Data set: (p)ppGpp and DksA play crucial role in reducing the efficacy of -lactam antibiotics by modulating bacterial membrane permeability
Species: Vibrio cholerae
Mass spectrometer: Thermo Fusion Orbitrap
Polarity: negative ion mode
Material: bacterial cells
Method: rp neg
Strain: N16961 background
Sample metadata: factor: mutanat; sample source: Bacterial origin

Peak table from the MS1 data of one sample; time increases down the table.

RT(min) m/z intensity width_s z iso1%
9.92 646.9950 1.3e4 29 - -
9.92 679.0009 1.2e4 27 - -
9.95 551.0129 2.9e4 39 - -
9.95 569.0034 2.7e4 37 - -
9.95 548.9981 2.7e4 46 - -
9.95 492.9915 2.4e4 43 - -
9.95 634.9950 2.2e4 37 - -
9.95 571.0193 1.9e4 39 - -
9.95 704.9982 1.8e4 34 - -
9.95 607.0205 1.8e4 46 - -
9.95 621.0165 1.5e4 41 - -
9.95 452.9779 1.4e4 21 - -
9.95 578.9884 1.3e4 27 - -
9.95 440.9781 1.2e4 16 - -
9.95 769.0107 1.2e4 27 - -
9.95 615.0261 1.1e4 18 - -
9.98 536.9981 2.2e4 39 - -
9.98 581.0054 2.1e4 73 - -
9.98 583.0189 2.0e4 32 - -
9.98 484.9843 1.9e4 30 - -
9.98 657.0174 1.8e4 36 - -
9.98 545.0240 1.8e4 80 - -
9.98 751.0201 1.7e4 34 - -
9.98 607.0009 1.7e4 32 - -
9.98 573.0174 1.6e4 32 - -
9.98 591.0082 1.6e4 34 - -
9.98 619.0004 1.5e4 29 - -
9.98 608.9988 1.5e4 29 - -
9.98 765.0358 1.4e4 29 - -
9.98 693.0168 1.4e4 25 - -
9.98 677.0236 1.1e4 18 - -
9.98 302.9872 1.1e4 12 - -
9.98 262.9922 1.1e4 23 - -
10.01 113.9888 3.2e4 240 - -
10.01 566.9885 2.0e4 37 - -
10.01 614.9891 1.9e4 30 - -
10.01 516.9932 1.8e4 82 - -
10.01 639.0265 1.7e4 34 - -
10.01 576.9921 1.7e4 32 - -
10.01 737.0040 1.4e4 30 - -
10.01 554.9882 1.4e4 21 - -
10.01 603.0253 1.4e4 20 - -
10.01 546.9823 1.2e4 20 - -
10.01 194.9243 1.1e4 43 - -
10.01 653.0220 1.1e4 12 - -
10.04 586.9940 2.0e4 29 - -
10.04 601.0097 1.9e4 32 - -
10.04 574.9951 1.6e4 43 - -
10.04 631.0016 1.3e4 21 - -
10.04 675.0077 1.2e4 32 - -
10.04 715.0018 1.1e4 25 - -
10.04 716.9983 1.1e4 20 - -
10.07 228.9906 1.5e4 69 - -
10.07 665.0225 1.5e4 16 - -
10.07 522.9818 1.4e4 18 - -
10.07 141.0556 1.0e4 128 - -
10.10 428.9782 1.7e4 7 - -
10.10 639.0071 1.6e4 30 - -
10.10 534.9822 1.1e4 11 - -
10.10 170.8708 1.1e4 30 - -
10.13 159.9792 1.6e4 57 - -
10.13 800.4575 1.2e4 16 - -
10.13 636.9914 1.1e4 18 - -
10.13 624.9915 1.0e4 11 - -
10.13 668.9975 8.6e3 12 - -
10.13 490.9751 8.4e3 18 - -
10.16 632.4299 3.4e4 20 1 41
10.16 761.4592 2.3e4 55 1 47
10.16 735.4824 1.6e4 21 - -
10.16 855.4622 1.5e4 43 - -
10.16 873.4904 1.5e4 34 - -
10.16 307.1376 1.2e4 20 - -
10.16 461.1593 9.7e3 32 - -
10.16 318.9824 9.1e3 112 - -
10.16 260.9165 8.7e3 14 - -
10.19 788.4784 2.5e4 52 - -
10.19 853.4466 2.3e4 34 - -
10.19 881.4781 1.7e4 43 1 56
10.19 598.9950 1.5e4 30 - -
10.19 822.4525 1.5e4 20 - -
10.19 673.4821 1.3e4 46 - -
10.19 815.5067 1.3e4 39 - -
10.19 782.4957 1.2e4 20 - -
10.19 510.9817 1.1e4 16 - -
10.19 145.9307 9.6e3 23 - -
10.22 377.2730 2.4e4 52 - -
10.22 799.4539 2.3e4 85 - -
10.22 160.9760 1.7e4 311 - -
10.22 772.4751 1.3e4 20 - -
10.25 249.1532 2.2e4 7 - -
10.25 706.4940 1.3e4 21 - -
10.25 772.5142 1.2e4 16 - -
10.25 232.9319 1.2e4 36 - -
10.28 285.2069 1.1e4 11 - -
10.31 469.1102 3.7e4 7 - -
10.31 137.0242 6.4e3 69 - -
10.34 351.2907 2.6e4 9 - -
10.34 91.0137 7.9e3 12 - -
10.37 269.2123 2.1e4 11 - -
10.37 585.2905 1.2e4 7 - -
10.37 246.9813 6.5e3 9 - -
10.37 365.2368 6.4e3 9 - -
10.40 290.9877 7.2e3 20 - -
10.43 501.1155 3.0e4 11 - -
10.43 355.1117 2.8e4 11 - -
10.43 617.2955 1.4e4 7 - -
10.43 321.1530 1.3e4 25 - -
10.43 411.1334 1.2e4 7 - -
10.43 357.1087 1.1e4 7 - -
10.43 423.0995 8.2e3 7 - -
10.43 617.4192 7.2e3 20 - -
10.43 797.4382 6.7e3 20 - -
10.43 207.0050 5.2e3 11 - -
10.45 297.2147 2.0e4 11 - -
10.45 986.6536 1.6e4 11 - -
10.45 327.1637 1.1e4 11 - -
10.48 743.4877 1.2e4 32 - -
10.48 712.4929 1.2e4 21 - -
10.48 218.9886 1.0e4 30 - -
10.48 759.4433 7.6e3 18 - -
10.48 313.1479 6.6e3 7 - -
10.48 415.0210 6.6e3 16 - -
10.48 563.0325 5.7e3 20 - -
10.48 631.0205 5.6e3 18 - -
10.51 267.1968 2.9e4 9 - -
10.51 511.3042 2.9e4 12 1 27
10.51 825.4707 2.0e4 25 - -
10.51 659.4664 1.4e4 67 - -
10.51 746.4530 1.2e4 28 - -
10.51 483.0083 9.0e3 98 - -
10.51 121.9438 6.5e3 11 - -
10.51 127.0147 6.3e3 35 - -
10.54 702.4719 3.5e4 12 1 35
10.54 774.5377 3.5e4 50 - -
10.54 733.5032 2.7e4 41 1 44
10.54 313.2384 2.1e4 9 - -
10.54 508.2215 1.7e4 7 - -
10.54 251.0926 1.3e4 39 - -
10.54 731.4872 1.2e4 28 - -
10.54 722.5069 1.1e4 30 - -
10.54 685.4818 1.1e4 60 - -
10.54 892.4550 9.2e3 16 - -
10.54 597.0177 8.9e3 83 - -
10.54 696.4805 8.4e3 67 - -
10.54 619.4348 7.2e3 27 - -
10.54 822.4520 7.2e3 9 - -
10.54 870.5276 6.7e3 16 - -
10.54 348.9931 6.2e3 14 - -
10.54 692.9977 6.2e3 16 - -
10.54 545.0039 6.1e3 16 - -
10.54 207.1027 6.1e3 14 - -
10.54 856.4654 6.1e3 12 - -
10.54 595.0219 5.8e3 14 - -
10.54 583.0389 5.7e3 11 - -
10.54 257.0055 5.6e3 20 - -
10.54 421.0113 5.6e3 9 - -
10.54 158.0821 5.5e3 44 - -
10.54 144.0664 5.3e3 12 - -
10.57 643.4346 1.8e4 20 1 32
10.57 295.2281 1.6e4 9 - -
10.57 705.4716 1.2e4 30 - -
10.57 146.9611 9.0e3 27 - -
10.57 731.0136 7.3e3 14 - -
10.57 468.9925 7.1e3 36 - -
10.57 331.0024 6.7e3 59 - -
10.57 229.1082 6.5e3 32 - -
10.57 90.9949 6.5e3 28 - -
10.57 447.0073 6.2e3 16 - -
10.57 466.9956 6.2e3 11 - -
10.57 374.9892 5.9e3 14 - -
10.57 267.0064 5.2e3 16 - -
10.60 824.4678 3.2e4 64 - -
10.60 509.2886 3.0e4 37 - -
10.60 223.0200 1.8e4 44 - -
10.60 543.2131 1.5e4 44 - -
10.60 773.4717 9.3e3 27 - -
10.60 91.0124 9.3e3 34 - -
10.60 148.9186 8.9e3 27 - -
10.60 131.0348 8.6e3 92 - -
10.60 218.9884 8.6e3 11 - -
10.60 253.0106 7.1e3 18 - -
10.60 420.9917 6.7e3 12 - -
10.60 146.9873 6.7e3 39 - -
10.60 463.0219 6.6e3 11 - -
10.60 99.0086 6.4e3 87 - -
10.60 137.0355 6.3e3 21 - -
10.60 287.0126 6.3e3 41 - -
10.60 533.0421 5.9e3 16 - -
10.60 493.0108 5.1e3 18 - -
10.63 279.1637 3.6e4 11 - -
10.63 718.5300 2.5e4 55 - -
10.63 784.5118 2.1e4 37 1 45
10.63 751.4881 1.3e4 20 - -
10.63 470.1980 8.7e3 7 - -
10.63 747.4551 8.6e3 34 - -
10.63 269.0020 7.8e3 80 - -
10.63 361.0102 5.9e3 27 - -
10.63 235.0000 5.9e3 14 - -
10.63 429.0167 5.6e3 27 - -
10.66 762.4394 2.2e4 11 - -
10.66 91.0142 9.1e3 9 - -
10.69 311.2364 3.4e4 5 - -
10.69 396.1464 3.2e4 14 - -
10.69 138.0195 6.2e3 12 - -
10.69 143.0712 5.9e3 28 - -
10.72 311.1031 3.5e4 14 - -
10.72 311.2202 3.2e4 14 - -
10.72 312.6349 2.8e4 9 - -
10.72 309.7129 2.8e4 9 - -
10.72 311.0991 2.5e4 11 - -
10.72 369.1273 2.2e4 14 - -
10.72 645.3268 1.7e4 9 1 34
10.72 441.1269 1.3e4 12 - -
10.72 515.1310 1.3e4 12 - -
10.72 341.1797 8.1e3 18 - -
10.72 153.8684 7.3e3 7 - -
10.72 310.8466 6.6e3 7 - -
10.75 674.4763 2.7e4 25 - -
10.75 407.2206 2.5e4 11 - -
10.75 183.0116 2.2e4 14 - -
10.75 77.9175 1.3e4 7 - -
10.75 623.3449 1.1e4 7 - -
10.75 425.1492 9.3e3 11 - -
10.78 362.2468 3.7e4 5 - -
10.78 311.2387 3.2e4 14 - -
10.78 311.1185 3.1e4 16 - -
10.78 974.6536 2.6e4 12 1 60
10.78 314.1761 2.5e4 12 - -
10.78 998.6541 1.5e4 14 1 57
10.78 431.5578 6.2e3 9 - -
10.78 399.0083 5.8e3 39 - -
10.81 311.2329 2.5e4 9 - -
10.81 274.9925 4.5e3 16 - -
10.84 483.2731 2.9e4 12 1 25
10.84 299.2596 2.0e4 11 - -
10.84 218.9884 1.1e4 18 - -
10.84 675.4801 1.1e4 25 - -
10.84 321.2102 8.4e3 9 - -
10.84 436.9864 6.2e3 16 - -
10.84 565.0481 5.0e3 21 - -
10.84 511.0011 4.9e3 11 - -
10.87 822.4519 7.8e3 14 - -
10.87 159.0661 4.3e3 9 - -
10.90 288.9919 8.6e3 98 - -
10.90 502.9950 7.9e3 53 - -
10.90 334.9942 6.8e3 55 - -
10.90 483.2921 6.7e3 7 - -
10.90 165.0192 6.5e3 69 - -
10.90 91.0133 6.1e3 16 - -
10.90 561.0174 5.7e3 27 - -
10.90 392.9973 5.7e3 20 - -
10.90 255.0062 5.7e3 12 - -
10.90 195.0050 5.6e3 25 - -
10.90 607.0206 5.3e3 14 - -
10.90 399.0263 4.7e3 20 - -
10.93 598.5167 9.5e3 28 - -
10.93 319.0025 9.2e3 69 - -
10.93 749.4727 8.9e3 12 - -
10.93 269.0056 6.6e3 44 - -
10.93 583.0016 5.9e3 20 - -
10.93 683.0325 5.5e3 25 - -
10.93 547.0015 5.4e3 27 - -
10.93 514.9956 5.2e3 11 - -
10.93 545.0047 5.0e3 12 - -
10.93 687.0077 4.8e3 21 - -
10.93 445.0113 4.4e3 20 - -
10.96 665.4404 3.0e4 51 - -
10.96 725.4724 2.2e4 20 1 51
10.96 257.2123 1.0e4 14 - -
10.96 389.2101 1.0e4 51 - -
10.96 515.0140 7.8e3 14 - -
10.96 497.0243 7.8e3 9 - -
10.96 720.4359 7.6e3 14 - -
10.96 252.9906 7.4e3 94 - -
10.96 540.9921 7.4e3 18 - -
10.96 220.9844 7.2e3 20 - -
10.96 267.0063 7.1e3 12 - -
10.96 651.0266 6.8e3 14 - -
10.96 613.0122 6.5e3 21 - -
10.96 575.0142 5.8e3 12 - -
10.96 278.9875 5.8e3 14 - -
10.96 216.9930 5.6e3 21 - -
10.96 655.0015 5.0e3 25 - -
10.99 798.4524 1.6e4 28 - -
10.99 286.9964 1.3e4 76 - -
10.99 91.0137 9.9e3 60 - -
10.99 90.9951 7.8e3 16 - -
10.99 415.0012 7.3e3 46 - -
10.99 762.4026 6.9e3 12 - -
10.99 637.0108 6.6e3 16 - -
10.99 493.0109 6.5e3 9 - -
10.99 553.0116 5.2e3 11 - -
11.02 485.2792 3.3e4 9 - -
11.02 728.4486 2.3e4 28 1 43
11.02 700.4918 1.3e4 27 - -
11.02 447.0076 8.5e3 59 - -
11.02 633.0357 6.5e3 20 - -
11.02 470.9885 6.2e3 34 - -
11.02 258.9812 4.4e3 12 - -
11.05 361.1671 1.9e4 9 - -
11.05 323.6291 1.8e4 14 - -
11.05 326.7510 1.7e4 14 - -
11.05 529.3053 1.5e4 7 - -
11.05 437.2829 4.7e3 18 - -
11.08 325.2527 2.0e4 14 - -
11.08 325.1305 1.8e4 16 - -
11.11 988.6690 2.8e4 12 1 65
11.14 325.2572 2.6e4 12 - -
11.14 325.1093 2.2e4 14 1 27
11.14 328.1922 1.7e4 18 - -
11.14 323.6346 1.2e4 16 - -
11.14 326.7454 1.2e4 16 - -
11.14 325.1251 8.1e3 16 - -
11.14 81.4215 6.5e3 9 - -
11.14 986.6538 5.7e3 9 - -
11.16 461.1591 1.9e4 14 - -
11.16 247.0009 1.3e4 119 - -
11.16 410.1622 8.6e3 14 - -
11.16 455.1423 8.6e3 9 - -
11.16 383.1427 7.9e3 9 - -
11.16 439.1648 5.5e3 9 - -
11.16 316.9868 5.0e3 14 - -
11.16 88.0038 5.0e3 16 - -
11.16 410.2356 4.5e3 9 - -
11.19 325.1126 2.8e4 18 1 21
11.19 666.4436 1.0e4 51 - -
11.19 248.9220 6.1e3 16 - -
11.19 153.8685 5.8e3 9 - -
11.19 141.0167 4.7e3 12 - -
11.22 671.4660 3.5e4 39 - -
11.22 341.1794 1.1e4 18 - -
11.22 279.0071 1.0e4 45 - -
11.22 307.0028 6.5e3 12 - -
11.25 758.4961 3.4e4 14 1 38
11.25 761.4587 1.4e4 16 - -
11.25 255.0263 1.3e4 51 - -
11.25 170.9874 1.0e4 119 - -
11.25 152.9968 8.4e3 41 - -
11.25 651.0266 8.2e3 35 - -
11.25 581.0231 8.0e3 66 - -
11.25 317.0231 7.4e3 57 - -
11.25 549.0171 7.3e3 41 - -
11.25 90.9955 7.3e3 14 - -
11.25 756.5553 6.9e3 16 - -
11.25 497.0046 6.8e3 35 - -
11.25 371.0147 6.7e3 51 - -
11.25 329.0037 6.7e3 20 - -
11.25 873.4908 6.4e3 11 - -
11.25 443.0145 6.1e3 28 - -
11.25 195.0050 6.0e3 30 - -
11.25 775.5409 5.1e3 14 - -
11.28 788.4782 1.8e4 20 - -
11.28 755.4681 1.6e4 18 - -
11.28 435.2107 1.5e4 11 - -
11.28 302.9873 8.2e3 92 - -
11.28 314.9882 7.6e3 62 - -
11.28 796.5115 7.5e3 14 - -
11.28 579.0080 7.3e3 27 - -
11.28 855.4623 7.2e3 9 - -
11.28 257.0020 6.8e3 46 - -
11.28 595.0219 6.8e3 55 - -
11.28 229.1082 6.6e3 14 - -
11.28 822.4516 6.2e3 7 - -
11.28 430.9956 6.2e3 32 - -
11.28 429.0168 5.9e3 28 - -
11.28 257.0055 5.7e3 44 - -
11.28 159.0662 5.7e3 25 - -
11.28 351.0450 5.5e3 23 - -
11.31 305.0233 1.8e4 94 - -
11.31 173.9261 1.8e4 64 - -
11.31 353.0042 1.5e4 115 - -
11.31 672.4696 1.5e4 37 - -
11.31 401.0057 1.4e4 53 - -
11.31 350.9885 1.1e4 71 - -
11.31 449.0231 8.8e3 91 - -
11.31 354.9835 8.4e3 94 - -
11.31 389.0052 8.3e3 91 - -
11.31 426.9824 7.5e3 60 - -
11.31 274.9962 7.4e3 46 - -
11.31 761.4982 6.7e3 28 - -
11.31 344.9970 6.0e3 20 - -
11.34 307.1951 1.3e4 11 - -
11.34 336.9935 1.2e4 57 - -
11.34 320.9982 1.2e4 46 - -
11.34 332.9980 9.9e3 105 - -
11.34 397.0107 8.9e3 48 - -
11.34 142.9924 8.4e3 101 - -
11.34 227.0113 7.5e3 51 - -
11.34 356.9792 6.4e3 37 - -
11.34 649.0107 6.2e3 21 - -
11.34 285.0169 6.2e3 12 - -
11.34 475.0207 6.1e3 14 - -
11.34 518.9895 6.0e3 16 - -
11.34 411.0072 6.0e3 30 - -
11.34 483.0450 5.8e3 35 - -
11.34 205.0093 5.8e3 48 - -
11.34 433.0482 5.7e3 25 - -
11.34 413.0251 5.2e3 23 - -
11.34 375.0066 4.7e3 12 - -
11.37 387.0262 1.7e4 62 - -
